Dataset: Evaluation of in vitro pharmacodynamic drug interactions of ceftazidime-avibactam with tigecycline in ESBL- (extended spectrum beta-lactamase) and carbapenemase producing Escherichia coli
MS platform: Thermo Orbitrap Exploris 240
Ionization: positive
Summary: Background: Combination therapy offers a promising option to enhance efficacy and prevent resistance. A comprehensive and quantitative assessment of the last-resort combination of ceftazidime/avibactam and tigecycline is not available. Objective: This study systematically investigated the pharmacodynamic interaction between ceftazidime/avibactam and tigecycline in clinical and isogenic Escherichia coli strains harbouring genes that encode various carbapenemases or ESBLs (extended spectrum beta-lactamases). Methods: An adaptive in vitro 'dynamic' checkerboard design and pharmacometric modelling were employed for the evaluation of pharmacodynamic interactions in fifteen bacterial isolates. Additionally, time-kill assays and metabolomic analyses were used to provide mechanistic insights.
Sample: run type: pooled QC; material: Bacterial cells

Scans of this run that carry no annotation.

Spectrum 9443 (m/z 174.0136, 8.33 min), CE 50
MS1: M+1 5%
mz,rel. int. %
112.9908,59
129.9278,64
151.1945,63
174.0137,100

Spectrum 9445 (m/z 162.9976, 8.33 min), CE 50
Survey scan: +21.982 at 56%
mz,rel. int. %
41.1809,50
62.9816,100
68.1293,47
145.6943,45
146.5549,66
149.8575,41

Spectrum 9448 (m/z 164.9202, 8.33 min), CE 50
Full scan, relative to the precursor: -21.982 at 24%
mz,rel. int. %
84.0264,32
95.0493,74
119.0489,45
123.0439,100
164.9207,91

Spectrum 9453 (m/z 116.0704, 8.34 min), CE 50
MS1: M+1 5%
mz,rel. int. %
70.0650,100
116.0705,21

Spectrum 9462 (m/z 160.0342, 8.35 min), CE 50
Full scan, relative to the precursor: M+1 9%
mz,rel. int. %
40.5247,7
54.4301,7
58.9283,7
82.7991,7
124.7623,7
149.3930,9
160.0341,100

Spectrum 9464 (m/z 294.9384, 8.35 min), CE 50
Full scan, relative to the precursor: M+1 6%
mz,rel. int. %
50.4838,10
90.9764,60
131.2470,10
228.4048,100
228.4368,53
284.0282,10

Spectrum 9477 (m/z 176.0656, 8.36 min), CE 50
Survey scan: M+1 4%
mz,rel. int. %
53.0468,42
63.9020,39
103.8592,38
176.0658,100

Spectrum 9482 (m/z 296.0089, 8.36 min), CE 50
mz,rel. int. %
60.0871,16
160.0339,100
199.8340,16
278.7432,15

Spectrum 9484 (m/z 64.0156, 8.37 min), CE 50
mz,rel. int. %
44.7961,95
48.5383,100
55.3255,95

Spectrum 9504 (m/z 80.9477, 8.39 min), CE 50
mz,rel. int. %
53.0766,1
67.2012,1
80.9477,100

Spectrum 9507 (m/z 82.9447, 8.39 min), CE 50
mz,rel. int. %
42.0336,2
62.7415,2
82.9448,100

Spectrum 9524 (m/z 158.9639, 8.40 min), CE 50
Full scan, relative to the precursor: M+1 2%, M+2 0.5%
mz,rel. int. %
42.4487,5
44.6403,4
75.9946,5
90.9765,100
117.2724,5
142.2855,7
148.4909,5

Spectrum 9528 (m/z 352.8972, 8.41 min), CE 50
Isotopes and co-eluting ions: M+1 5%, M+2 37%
mz,rel. int. %
80.9478,100
90.9764,71
138.9194,10
228.3995,28
228.4320,43

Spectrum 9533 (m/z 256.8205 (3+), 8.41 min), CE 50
mz,rel. int. %
80.9477,100
82.9446,35
98.0599,4
98.0965,11
161.1882,3
228.3993,18
228.4325,24
370.1620,3

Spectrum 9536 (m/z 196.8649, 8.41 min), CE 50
mz,rel. int. %
70.0652,9
80.9477,100
149.3541,6

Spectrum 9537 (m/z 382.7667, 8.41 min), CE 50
mz,rel. int. %
61.2764,7
80.9478,100
82.9450,25
90.2155,5
95.1921,7
134.7506,5
228.3993,24
228.4320,40

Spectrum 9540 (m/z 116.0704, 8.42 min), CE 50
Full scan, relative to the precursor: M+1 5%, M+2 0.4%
mz,rel. int. %
70.0650,100
116.0705,22

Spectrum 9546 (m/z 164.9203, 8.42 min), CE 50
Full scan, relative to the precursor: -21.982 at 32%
mz,rel. int. %
95.0492,92
119.0490,79
123.0442,100
126.1524,26
164.9207,84

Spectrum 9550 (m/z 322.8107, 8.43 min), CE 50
mz,rel. int. %
76.6067,12
80.9476,88
165.5871,13
220.5057,15
228.4176,100
263.0971,21
288.9945,14

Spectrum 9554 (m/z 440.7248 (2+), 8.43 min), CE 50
mz,rel. int. %
98.9816,21
138.9072,25
155.5818,25
228.4056,100
228.4356,53
245.1134,60

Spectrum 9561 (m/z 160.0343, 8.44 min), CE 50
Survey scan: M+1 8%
mz,rel. int. %
41.7095,21
44.9491,21
65.1929,20
72.4832,22
81.6580,24
126.4263,21
131.8148,20
156.9451,25
160.0343,100

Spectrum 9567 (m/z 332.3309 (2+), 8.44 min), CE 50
mz,rel. int. %
70.6157,3
80.9477,8
83.7411,3
91.0541,100
111.7780,3
227.4037,3
228.4014,13
228.4343,11
240.2682,27
332.3306,52

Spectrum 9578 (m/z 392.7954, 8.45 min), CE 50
mz,rel. int. %
80.9478,100
82.9450,27
228.4036,40
228.4351,25

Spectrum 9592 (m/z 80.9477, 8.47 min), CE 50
mz,rel. int. %
48.1424,1
53.2324,1
78.7658,1
80.9477,100

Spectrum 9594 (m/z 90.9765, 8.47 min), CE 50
mz,rel. int. %
48.7751,58
50.4105,63
54.1326,53
78.3560,56
83.7000,51
90.9768,100

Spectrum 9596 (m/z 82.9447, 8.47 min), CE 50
mz,rel. int. %
40.7308,3
42.0337,4
65.4012,4
69.3266,3
74.6436,3
82.9448,100

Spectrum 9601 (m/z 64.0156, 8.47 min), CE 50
mz,rel. int. %
46.8891,99
46.9930,94
53.0132,96
57.7474,100

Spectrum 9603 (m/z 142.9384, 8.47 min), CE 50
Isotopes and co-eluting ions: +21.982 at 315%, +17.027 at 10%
mz,rel. int. %
44.7730,64
76.1819,60
86.0962,100
90.5601,72
120.0413,62
125.7862,74

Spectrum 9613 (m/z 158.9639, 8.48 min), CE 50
mz,rel. int. %
47.7344,10
90.9767,100
95.6764,11
97.6591,10
99.5720,10

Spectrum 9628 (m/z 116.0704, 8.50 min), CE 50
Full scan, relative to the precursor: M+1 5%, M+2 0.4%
mz,rel. int. %
70.0650,100
116.0704,21

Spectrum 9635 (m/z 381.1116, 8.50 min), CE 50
mz,rel. int. %
62.9817,27
70.0648,7
200.9931,7
232.0796,10
263.0983,10
268.1631,15
295.0623,11
313.0758,25
313.1250,100

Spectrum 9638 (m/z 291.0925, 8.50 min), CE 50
mz,rel. int. %
62.9816,3
98.0963,12
110.0712,3
132.0532,8
133.0375,2
154.0834,15
164.9201,14
176.0656,46
178.0585,100
178.0879,3
193.9728,2
273.0832,3

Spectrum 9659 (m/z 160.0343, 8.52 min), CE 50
mz,rel. int. %
71.0783,33
72.3375,37
72.7837,35
160.0351,100

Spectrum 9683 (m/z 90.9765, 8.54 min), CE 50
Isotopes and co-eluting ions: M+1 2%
mz,rel. int. %
40.3936,86
49.6206,89
90.9762,100

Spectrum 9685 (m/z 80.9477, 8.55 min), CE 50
mz,rel. int. %
54.0338,19
80.9476,100

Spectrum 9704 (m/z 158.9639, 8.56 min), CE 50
mz,rel. int. %
43.8682,38
76.7648,36
90.9768,100
100.8906,36
106.1736,39

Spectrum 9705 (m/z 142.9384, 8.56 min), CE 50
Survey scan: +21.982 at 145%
mz,rel. int. %
49.7948,37
51.7829,46
58.2384,40
72.0811,58
86.0964,100
127.7371,37
137.2636,37

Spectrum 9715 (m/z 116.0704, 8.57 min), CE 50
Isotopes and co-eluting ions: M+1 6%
mz,rel. int. %
70.0650,100
116.0705,23

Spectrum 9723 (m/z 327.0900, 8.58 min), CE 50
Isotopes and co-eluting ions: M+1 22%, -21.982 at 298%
mz,rel. int. %
62.9816,41
85.8875,34
181.2083,27
223.7919,29
327.0899,100

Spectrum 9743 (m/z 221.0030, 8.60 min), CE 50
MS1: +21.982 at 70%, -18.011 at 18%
mz,rel. int. %
72.0808,76
72.9151,40
84.0443,61
86.0964,89
110.0713,100
132.9871,100
140.0160,39
148.0874,51
176.0830,61
186.2266,36

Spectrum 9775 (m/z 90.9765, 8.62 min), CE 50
mz,rel. int. %
69.5461,90
88.3619,100

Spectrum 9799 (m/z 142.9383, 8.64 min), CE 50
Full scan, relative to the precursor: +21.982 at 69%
mz,rel. int. %
44.0495,28
61.9881,25
70.0647,30
72.0808,100
86.0965,37

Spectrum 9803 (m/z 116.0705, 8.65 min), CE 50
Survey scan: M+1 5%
mz,rel. int. %
70.0650,100
116.0705,22

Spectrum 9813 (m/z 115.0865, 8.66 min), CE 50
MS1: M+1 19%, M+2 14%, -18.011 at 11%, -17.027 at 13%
mz,rel. int. %
62.9777,2
70.0650,100
104.1115,2
115.0865,6

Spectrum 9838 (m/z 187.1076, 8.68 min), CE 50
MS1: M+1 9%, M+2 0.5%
mz,rel. int. %
70.0650,100
187.1076,4

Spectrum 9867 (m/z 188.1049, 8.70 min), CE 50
mz,rel. int. %
70.0650,100
71.0683,87
118.0648,2
146.0606,2
166.9898,1

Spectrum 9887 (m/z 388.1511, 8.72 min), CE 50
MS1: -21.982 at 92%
mz,rel. int. %
70.0652,50
72.0807,46
86.0964,54
93.9889,27
96.0432,28
124.0372,30
178.0587,97
195.1102,88
195.9037,30
291.1432,91
324.1549,100
388.1508,35

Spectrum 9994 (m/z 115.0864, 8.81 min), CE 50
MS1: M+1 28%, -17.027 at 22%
mz,rel. int. %
49.9393,2
70.0650,100
79.8919,2
115.0868,7

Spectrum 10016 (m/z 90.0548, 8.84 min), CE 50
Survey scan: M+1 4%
mz,rel. int. %
44.0494,100
90.0549,5

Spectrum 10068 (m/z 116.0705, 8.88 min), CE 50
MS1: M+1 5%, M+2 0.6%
mz,rel. int. %
70.0650,100
116.0705,21

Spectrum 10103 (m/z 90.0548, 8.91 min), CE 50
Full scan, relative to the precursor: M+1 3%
mz,rel. int. %
44.0494,100
90.0549,6

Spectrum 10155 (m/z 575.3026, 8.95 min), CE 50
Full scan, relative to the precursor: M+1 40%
mz,rel. int. %
70.0652,100
137.1052,95
193.9216,77
556.4718,87

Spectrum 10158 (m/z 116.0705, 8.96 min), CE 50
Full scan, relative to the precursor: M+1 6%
mz,rel. int. %
70.0650,100
116.0705,22

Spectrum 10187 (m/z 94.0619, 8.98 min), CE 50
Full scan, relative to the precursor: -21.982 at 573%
mz,rel. int. %
47.0532,100
50.6862,8
70.3030,6
74.0573,6
74.0958,7
81.2246,7

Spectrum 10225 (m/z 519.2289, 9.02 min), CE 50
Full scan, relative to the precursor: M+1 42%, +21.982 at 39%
mz,rel. int. %
77.7835,68
86.0963,68
171.4276,53
228.4031,100
228.4323,86
249.1573,47
264.6308,47

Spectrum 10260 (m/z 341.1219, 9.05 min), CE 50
mz,rel. int. %
70.0652,98
84.0809,100
86.0975,29
110.0712,76
122.0813,27

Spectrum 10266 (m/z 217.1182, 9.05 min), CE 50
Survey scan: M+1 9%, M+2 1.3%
mz,rel. int. %
70.0651,100
217.1178,2

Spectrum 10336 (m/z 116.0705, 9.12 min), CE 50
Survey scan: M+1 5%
mz,rel. int. %
70.0650,100
116.0705,20

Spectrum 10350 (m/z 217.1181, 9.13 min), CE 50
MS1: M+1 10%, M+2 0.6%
mz,rel. int. %
70.0650,100
217.1177,2

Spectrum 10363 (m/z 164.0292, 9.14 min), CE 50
mz,rel. int. %
40.0967,23
53.0677,23
60.7818,20
62.9818,100
97.4349,23
120.0039,31
150.5010,24

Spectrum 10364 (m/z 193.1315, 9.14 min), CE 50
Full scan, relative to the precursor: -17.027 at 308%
mz,rel. int. %
70.0651,100
86.0963,15
91.5938,10
116.1784,9
117.4770,10
140.4968,9
154.7700,11
175.1192,13

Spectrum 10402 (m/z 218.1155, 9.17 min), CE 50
mz,rel. int. %
70.0650,100
71.0683,70

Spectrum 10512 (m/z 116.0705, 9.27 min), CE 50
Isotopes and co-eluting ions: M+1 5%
mz,rel. int. %
70.0651,100
116.0706,21
